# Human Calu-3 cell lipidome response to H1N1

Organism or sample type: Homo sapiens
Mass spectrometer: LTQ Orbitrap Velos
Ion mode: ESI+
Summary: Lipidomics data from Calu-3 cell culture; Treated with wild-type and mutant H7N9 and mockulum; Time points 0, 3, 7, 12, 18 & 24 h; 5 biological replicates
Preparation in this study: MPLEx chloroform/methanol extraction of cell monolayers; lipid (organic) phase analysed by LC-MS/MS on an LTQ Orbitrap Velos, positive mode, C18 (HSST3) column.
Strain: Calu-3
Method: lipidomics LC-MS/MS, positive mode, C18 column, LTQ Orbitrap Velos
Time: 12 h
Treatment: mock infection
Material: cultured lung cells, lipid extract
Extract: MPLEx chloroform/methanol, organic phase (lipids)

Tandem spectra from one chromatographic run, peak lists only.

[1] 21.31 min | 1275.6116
Peak m/z | Int.
393.1562 | 3
470.2770 | 6
525.2050 | 16
526.2836 | 16
527.3593 | 6
539.4264 | 2
581.2832 | 16
582.3677 | 31
583.3389 | 17
637.3711 | 60
638.3705 | 100
639.3898 | 68
640.0361 | 3
1256.7678 | 2

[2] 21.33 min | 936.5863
Peak m/z | Int.
300.2123 | 18
313.0525 | 14
630.1511 | 13
637.3741 | 100
730.4139 | 15
731.2690 | 47
791.4561 | 85
821.3136 | 34
862.2878 | 18
880.5702 | 76
882.6265 | 48
891.2433 | 25
893.1650 | 63
919.2806 | 77
927.1483 | 93
928.1250 | 88

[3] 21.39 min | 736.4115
Peak m/z | Int.
400.1817 | 45
412.1122 | 38
414.0662 | 15
466.4178 | 33
505.3473 | 16
531.3441 | 27
581.3194 | 25
589.3231 | 43
607.2124 | 55
638.3166 | 39
643.2567 | 30
649.5486 | 86
651.1548 | 73
656.1819 | 27
658.2383 | 95
659.2161 | 62
665.5206 | 34
676.3441 | 28
677.3855 | 35
681.2098 | 45
694.5294 | 35
697.2356 | 25
698.3839 | 53
699.2903 | 47
701.1287 | 37
704.7816 | 35
719.3076 | 100
720.6333 | 27

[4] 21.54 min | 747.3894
Peak m/z | Int.
183.9987 | 100
184.9715 | 7
428.9206 | 5
465.2559 | 4
482.2591 | 4
491.4427 | 3
496.4134 | 4
525.4037 | 3
547.3484 | 5
548.3409 | 3
562.4478 | 3
603.1764 | 3
618.2069 | 5
644.8623 | 5
646.0220 | 4
648.3142 | 3
652.1818 | 3
659.4012 | 7
660.4330 | 5
661.7614 | 5
676.4514 | 3
688.5846 | 3
691.1484 | 7
702.4739 | 3
703.5833 | 3
704.5392 | 5
711.5090 | 4
716.7102 | 4
717.3123 | 4
718.6124 | 13
719.3752 | 17
728.6320 | 4
729.5874 | 5
730.4741 | 9
735.5461 | 7
739.4001 | 5

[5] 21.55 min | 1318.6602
Peak m/z | Int.
486.3355 | 13
572.4794 | 11
681.2787 | 31
993.5273 | 14
999.9819 | 100
1010.6318 | 22
1034.0472 | 46
1038.7006 | 13
1069.6400 | 28
1217.3287 | 46
1257.4747 | 15
1259.5890 | 14
1284.0674 | 20
1300.8711 | 54
1306.1047 | 4

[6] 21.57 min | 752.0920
Peak m/z | Int.
111.0437 | 3
115.0755 | 46
125.0600 | 5
143.0702 | 100
171.0650 | 26
304.2604 | 2
469.0984 | 3
525.1638 | 7
526.1683 | 4
647.0508 | 8

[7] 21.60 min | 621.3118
Peak m/z | Int.
353.1607 | 66
509.2506 | 6
565.2613 | 100
566.2147 | 2

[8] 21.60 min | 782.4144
Peak m/z | Int.
94.9226 | 4
115.8696 | 4
146.9816 | 31
184.0730 | 100
220.0935 | 4
235.2083 | 4
278.0950 | 4
301.8538 | 4
302.1237 | 4
358.7691 | 5
392.1744 | 4
415.0017 | 5
525.1564 | 9
553.1400 | 4
566.9749 | 4
577.5199 | 8
599.5007 | 21
671.5003 | 4
700.2169 | 5
751.4557 | 4

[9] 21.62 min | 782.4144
Peak m/z | Int.
406.8702 | 3
431.1389 | 4
432.2615 | 2
500.4981 | 4
518.2760 | 2
523.3302 | 4
533.8704 | 3
564.4037 | 7
577.6359 | 7
597.6459 | 2
599.6849 | 16
618.4988 | 3
626.4454 | 5
659.1602 | 3
660.3291 | 15
661.3107 | 2
662.5137 | 7
665.3191 | 4
678.6571 | 3
684.5677 | 7
694.8379 | 3
696.0597 | 3
697.4006 | 6
700.4885 | 5
710.6456 | 3
718.0490 | 3
719.1875 | 3
720.4728 | 5
722.2509 | 26
723.5894 | 100
724.2646 | 5
726.2911 | 3
738.2474 | 2
739.8828 | 2
742.5735 | 2
764.3049 | 6

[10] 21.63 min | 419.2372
Peak m/z | Int.
117.1074 | 23
167.1371 | 2
193.1479 | 20
219.1709 | 6
221.1525 | 65
275.2057 | 4
297.1482 | 100
298.1270 | 3
331.3273 | 3
341.2404 | 3
363.1058 | 4
400.6752 | 2
401.2953 | 6

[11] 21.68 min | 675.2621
Peak m/z | Int.
209.1870 | 3
293.1165 | 6
452.3933 | 5
460.2677 | 4
467.1856 | 5
487.4620 | 3
505.5310 | 8
511.3962 | 3
517.2874 | 3
563.4229 | 3
566.8840 | 3
567.9620 | 2
570.3279 | 5
573.1212 | 6
593.2964 | 3
596.5931 | 6
615.4853 | 9
617.1532 | 12
619.3528 | 100
620.2025 | 4
627.1884 | 4
630.7233 | 4
640.1198 | 9
647.1407 | 6
648.3207 | 6
656.4381 | 5
657.5665 | 16
663.0349 | 4
670.9991 | 5

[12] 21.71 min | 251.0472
Peak m/z | Int.
59.0902 | 2
105.0722 | 2
111.1225 | 3
117.0974 | 11
122.1534 | 2
123.1084 | 9
125.0568 | 2
135.0830 | 7
145.0730 | 3
149.1273 | 5
151.1332 | 4
163.1445 | 2
165.0013 | 3
167.1594 | 4
175.0368 | 40
179.1967 | 6
181.1328 | 3
187.1392 | 3
191.1758 | 11
193.0761 | 6
205.0829 | 10
209.1147 | 3
215.2183 | 4
223.2593 | 6
232.1892 | 3
233.1623 | 100
234.0142 | 6

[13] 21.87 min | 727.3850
Peak m/z | Int.
453.6907 | 2
628.6681 | 2
667.5707 | 12
668.7878 | 9
669.4215 | 100
671.2631 | 3
691.2075 | 2
700.3258 | 2
709.3905 | 6
710.3788 | 4

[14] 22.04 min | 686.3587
Peak m/z | Int.
184.0081 | 4
222.0944 | 3
283.3540 | 3
323.2029 | 3
340.9527 | 5
343.0905 | 9
355.1175 | 11
356.1248 | 10
357.0533 | 10
415.3755 | 3
429.1403 | 43
430.0615 | 43
431.1123 | 100
432.2385 | 9
437.3163 | 3
457.1933 | 3
459.4186 | 3
468.2845 | 6
491.2641 | 3
496.3370 | 4
524.3879 | 3
571.3648 | 6
601.1885 | 12
610.4475 | 4
624.2562 | 7
626.2911 | 7
627.4801 | 10
630.3484 | 7
641.9390 | 3
643.4167 | 3
656.9206 | 4
667.5931 | 8
668.4735 | 19
669.5477 | 43
677.2952 | 5
686.3582 | 51

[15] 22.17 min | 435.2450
Peak m/z | Int.
98.9843 | 27
208.9530 | 3
210.9500 | 9
212.9469 | 3
229.0023 | 4
323.1193 | 3
379.1823 | 100
435.2448 | 20

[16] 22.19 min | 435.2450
Peak m/z | Int.
210.8960 | 4
320.8777 | 9
322.8705 | 32
324.8734 | 8
379.1380 | 100
379.7864 | 4
417.3652 | 4

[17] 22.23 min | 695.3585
Peak m/z | Int.
184.0989 | 40
295.1190 | 10
357.4136 | 6
371.2281 | 6
419.2742 | 6
429.1767 | 7
503.1743 | 11
510.5963 | 12
523.0192 | 16
547.3469 | 10
561.4387 | 7
563.5368 | 11
571.5097 | 10
578.3694 | 6
581.6146 | 6
595.5042 | 16
597.3516 | 9
607.5745 | 23
610.3914 | 77
613.3900 | 9
622.0491 | 9
631.9833 | 16
633.2750 | 7
635.3110 | 100
637.2186 | 26
638.2382 | 14
642.5367 | 6
652.1110 | 7
652.8770 | 13
659.3122 | 30
664.5331 | 23
668.2688 | 7
677.2581 | 95
677.9949 | 16
678.7028 | 8
686.0996 | 9

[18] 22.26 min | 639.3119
Peak m/z | Int.
337.0232 | 2
338.0269 | 3
339.0276 | 2
393.0852 | 5
394.0891 | 7
395.0913 | 8
470.1211 | 2
471.1228 | 3
526.1829 | 15
527.1852 | 33
582.2455 | 20
583.2479 | 100
639.3113 | 15

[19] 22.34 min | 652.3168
Peak m/z | Int.
171.0401 | 3
183.9529 | 6
398.7789 | 3
408.2969 | 3
427.3593 | 2
449.2720 | 2
455.4281 | 3
502.9499 | 2
506.1404 | 6
530.1503 | 3
538.5066 | 2
540.1965 | 3
556.2687 | 3
567.0057 | 9
575.1871 | 3
591.4272 | 5
596.2507 | 4
608.0471 | 2
620.2639 | 3
623.5206 | 2
634.2789 | 24
635.3113 | 100
636.6028 | 4
642.3740 | 4

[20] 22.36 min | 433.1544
Peak m/z | Int.
98.9842 | 100
208.9529 | 26
210.9498 | 33
212.9463 | 4
244.9968 | 5
320.9189 | 6
321.0284 | 6
322.9156 | 4
377.0914 | 19
433.1529 | 23

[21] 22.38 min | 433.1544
Peak m/z | Int.
208.8849 | 7
210.9552 | 8
318.8819 | 13
320.8908 | 100
322.8587 | 67
377.0896 | 100
415.3106 | 6

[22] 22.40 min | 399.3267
Peak m/z | Int.
95.0857 | 7
97.0649 | 66
107.0856 | 6
109.0649 | 77
109.1013 | 11
111.0441 | 9
121.1011 | 7
123.0804 | 9
123.1168 | 7
127.1118 | 11
129.0545 | 5
133.1010 | 4
135.1168 | 7
145.1012 | 4
147.1168 | 7
149.1325 | 7
159.1166 | 6
161.1322 | 6
173.1323 | 4
175.1479 | 5
177.1271 | 7
187.1481 | 4
189.1637 | 6
199.0727 | 22
203.1794 | 6
253.1942 | 4
269.1893 | 6
271.2053 | 13
295.2417 | 4
299.2372 | 5
309.2787 | 14
310.2824 | 6
313.2529 | 6
363.3040 | 5
381.3151 | 35
399.3292 | 100

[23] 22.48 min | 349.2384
Peak m/z | Int.
121.1532 | 7
127.1071 | 4
137.1234 | 7
139.0650 | 8
151.0449 | 5
154.1902 | 7
185.0840 | 12
190.9899 | 9
195.7830 | 13
196.9966 | 5
205.1400 | 21
207.1321 | 16
217.1259 | 25
227.2410 | 22
237.2541 | 8
238.0561 | 6
239.2245 | 3
241.2385 | 7
245.0925 | 10
247.0988 | 7
261.0122 | 12
264.1424 | 11
265.2119 | 4
285.8300 | 24
289.2427 | 26
291.2180 | 11
303.1157 | 14
305.1197 | 13
307.3549 | 21
308.0455 | 10
313.2654 | 14
313.9113 | 6
317.1152 | 10
331.3036 | 100
332.0348 | 7
333.0494 | 9

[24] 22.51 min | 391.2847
Peak m/z | Int.
113.0468 | 27
133.0865 | 2
148.9557 | 81
167.0439 | 15
177.0446 | 2
195.1400 | 15
251.0125 | 55
261.0482 | 26
279.0595 | 100
285.3553 | 3
331.1214 | 4
347.0466 | 3
373.3338 | 11

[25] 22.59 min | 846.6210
Peak m/z | Int.
184.0032 | 8
344.1921 | 6
462.3855 | 7
465.4370 | 6
553.0669 | 8
564.2135 | 8
565.0165 | 6
589.3777 | 7
624.2706 | 9
659.8348 | 8
661.6895 | 100
663.2742 | 17
695.8311 | 10
706.3860 | 8
722.6191 | 16
728.4861 | 16
740.5403 | 8
743.3646 | 15
754.3846 | 6
759.4531 | 34
761.2136 | 29
769.3025 | 7
772.1755 | 11
786.4442 | 14
787.5471 | 39
788.5853 | 9
800.4359 | 6
802.4331 | 14
803.8385 | 10
812.0063 | 16
814.2646 | 15
815.1685 | 14
820.0109 | 12
828.5587 | 24
829.5520 | 23
830.2351 | 31

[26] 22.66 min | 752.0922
Peak m/z | Int.
96.9372 | 5
115.0754 | 55
143.0702 | 100
146.9810 | 5
167.0268 | 5
171.0652 | 18
184.0729 | 44
225.9373 | 4
277.2197 | 5
292.7272 | 4
327.1739 | 11
362.1407 | 5
401.2236 | 6
429.6518 | 5
431.8425 | 5
465.2292 | 7
508.5997 | 5
562.2514 | 43
639.2494 | 8
647.0525 | 9
653.4930 | 75
654.4982 | 50
663.9308 | 5
708.0124 | 6
712.6558 | 5

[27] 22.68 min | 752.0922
Peak m/z | Int.
171.0378 | 10
562.2625 | 9
564.0511 | 2
565.4916 | 3
566.7241 | 2
593.4431 | 4
653.5553 | 57
654.6937 | 2
667.3918 | 2
672.1360 | 2
690.3870 | 2
691.4092 | 2
695.3916 | 6
733.4919 | 12
735.0044 | 100
735.6257 | 6

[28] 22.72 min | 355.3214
Peak m/z | Int.
109.0750 | 16
127.0737 | 7
175.1420 | 8
180.1362 | 3
183.0895 | 3
199.0183 | 3
221.1816 | 3
229.1750 | 2
243.1426 | 4
255.0638 | 13
266.9382 | 100
267.9529 | 3
273.2962 | 4
281.1943 | 3
285.1517 | 3
295.1948 | 54
296.1622 | 10
297.1317 | 4
299.1783 | 6
308.0764 | 2
309.1824 | 3
311.7692 | 5
313.1428 | 2
319.3573 | 6
323.0527 | 4
337.1982 | 49
338.2387 | 17
339.1617 | 9

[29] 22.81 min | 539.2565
Peak m/z | Int.
130.9932 | 3
159.0156 | 39
174.9227 | 12
231.0060 | 30
253.0648 | 17
287.1659 | 3
483.1686 | 100
483.7717 | 2
522.2194 | 2

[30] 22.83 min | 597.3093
Peak m/z | Int.
137.1013 | 19
168.1955 | 17
217.1675 | 7
219.0995 | 18
269.2296 | 27
281.1725 | 16
283.2659 | 14
309.2604 | 30
313.8416 | 12
369.1197 | 37
394.4840 | 24
409.2108 | 11
412.1517 | 22
423.2161 | 39
453.5251 | 13
461.2271 | 9
481.4041 | 20
482.2878 | 20
485.5110 | 7
490.9525 | 6
495.2585 | 21
499.3484 | 32
504.3571 | 36
516.8723 | 8
519.4179 | 20
521.0950 | 8
522.7510 | 5
535.4636 | 28
537.3100 | 43
538.8674 | 13
540.2582 | 42
551.4643 | 8
553.3937 | 8
561.5601 | 8
578.5808 | 26
579.5571 | 100

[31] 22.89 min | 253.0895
Peak m/z | Int.
95.1077 | 3
109.0719 | 3
111.0860 | 3
126.1661 | 3
135.1420 | 5
137.0154 | 3
141.0479 | 7
151.1420 | 3
155.0953 | 3
157.0472 | 3
168.9472 | 7
171.2065 | 3
175.0675 | 15
177.1621 | 16
179.1030 | 7
189.1122 | 3
192.0323 | 3
192.9848 | 65
194.9747 | 81
195.9953 | 4
197.2192 | 8
207.1520 | 15
209.0889 | 4
210.9878 | 100
211.7734 | 4
217.2390 | 16
225.2748 | 4
235.1191 | 99
236.1166 | 10

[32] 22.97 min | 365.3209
Peak m/z | Int.
147.0272 | 14
149.1208 | 22
159.1200 | 22
161.1090 | 30
163.1492 | 18
173.1367 | 16
175.1844 | 13
177.1099 | 11
185.0969 | 18
187.1346 | 19
189.1371 | 13
191.1876 | 14
199.1494 | 23
201.1394 | 21
203.1613 | 27
213.2028 | 30
215.1307 | 27
217.2486 | 17
227.1681 | 28
229.2022 | 22
231.2310 | 13
239.2258 | 18
241.2580 | 30
243.1567 | 15
253.1936 | 44
255.2775 | 94
269.2607 | 24
283.2619 | 44
295.2682 | 17
299.2753 | 14
305.1906 | 26
309.1918 | 73
323.2839 | 15
337.3465 | 16
347.2346 | 100
348.2802 | 19

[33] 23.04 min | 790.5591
Peak m/z | Int.
184.0126 | 6
185.0386 | 3
297.2780 | 3
328.2667 | 2
358.0350 | 2
406.3697 | 2
465.4523 | 3
503.2022 | 3
585.3235 | 2
591.5105 | 8
605.6845 | 100
607.4205 | 3
642.6404 | 3
692.5790 | 6
703.6002 | 2
730.5071 | 2
731.5272 | 10
752.7316 | 2
768.9529 | 2
773.2953 | 17
775.0778 | 2

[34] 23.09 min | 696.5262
Peak m/z | Int.
309.2174 | 18
310.2008 | 17
599.5410 | 4
637.2393 | 2
679.4333 | 9
680.4799 | 100

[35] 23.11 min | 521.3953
Peak m/z | Int.
207.1436 | 11
219.1292 | 5
221.1191 | 5
240.1924 | 4
283.2618 | 5
295.2047 | 11
309.1412 | 4
313.1992 | 13
321.1697 | 6
327.2837 | 25
399.3030 | 7
401.2106 | 6
407.1611 | 6
409.2430 | 6
433.2406 | 6
436.1590 | 4
443.2853 | 9
445.2785 | 9
447.3985 | 7
459.3085 | 6
460.2758 | 9
461.2068 | 69
462.1285 | 14
463.3022 | 14
465.3483 | 5
475.3792 | 4
477.3184 | 6
478.2466 | 7
479.1288 | 5
480.0634 | 4
485.4211 | 6
503.4131 | 100
504.3573 | 38
505.5055 | 7
512.6106 | 8
513.5221 | 6

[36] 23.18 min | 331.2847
Peak m/z | Int.
191.2094 | 2
193.1650 | 3
203.1190 | 6
205.1221 | 2
211.0792 | 2
253.0638 | 13
255.0554 | 9
257.0210 | 3
271.1341 | 9
275.1768 | 3
285.1489 | 3
286.2069 | 5
287.9693 | 3
289.2087 | 2
295.2855 | 5
313.2315 | 100
314.3214 | 4

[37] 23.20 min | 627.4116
Peak m/z | Int.
203.2575 | 18
219.1974 | 88
253.1822 | 17
295.0450 | 14
297.0683 | 29
299.2633 | 18
315.1895 | 15
341.3560 | 100
353.2396 | 35
369.4068 | 32
397.4440 | 12
425.2879 | 14
439.3831 | 16
464.9803 | 12
483.1405 | 21
507.3141 | 13
529.2160 | 24
535.2051 | 16
542.4538 | 37
543.2775 | 20
545.1720 | 17
552.9351 | 21
554.3333 | 15
564.4280 | 13
565.7944 | 30
567.4796 | 27
568.8116 | 23
569.4687 | 18
571.2842 | 18
581.5941 | 17
582.9775 | 22
585.3821 | 76
608.7165 | 28
609.4031 | 77
610.3681 | 58
610.9966 | 19

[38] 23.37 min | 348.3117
Peak m/z | Int.
113.0598 | 10
136.0617 | 100
174.8996 | 6
177.0873 | 6
222.9753 | 6
233.0416 | 11
255.0565 | 6
261.0349 | 9
305.0271 | 22

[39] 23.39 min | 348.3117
Peak m/z | Int.
88.9783 | 4
116.0887 | 3
133.0741 | 4
136.0183 | 50
151.1210 | 58
151.8929 | 6
189.2042 | 8
198.2127 | 5
205.1175 | 19
210.9176 | 2
216.0656 | 7
229.1314 | 6
230.1259 | 16
242.8885 | 5
250.1780 | 9
263.0945 | 2
271.7945 | 6
276.2390 | 11
278.1796 | 8
284.1171 | 3
286.2331 | 4
288.1520 | 15
289.2198 | 9
290.1118 | 17
298.3651 | 3
301.2643 | 12
302.2322 | 18
303.1855 | 4
304.2286 | 17
313.1290 | 3
316.0723 | 6
318.0151 | 2
330.2321 | 59
331.2663 | 22
340.0733 | 11
348.3150 | 100

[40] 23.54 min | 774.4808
Peak m/z | Int.
184.0311 | 100
185.0524 | 5
235.0932 | 3
537.0737 | 7
559.4697 | 3
584.1909 | 3
588.2188 | 3
594.7238 | 2
607.2035 | 2
633.5610 | 3
635.5112 | 3
650.7217 | 3
665.0802 | 6
676.5511 | 2
689.3914 | 5
714.6287 | 5
716.4161 | 5
719.5648 | 2
728.5582 | 6
731.9448 | 8
738.5984 | 4
748.4343 | 2
752.4418 | 4
756.5243 | 15
757.7163 | 12
765.7878 | 7
769.0573 | 4
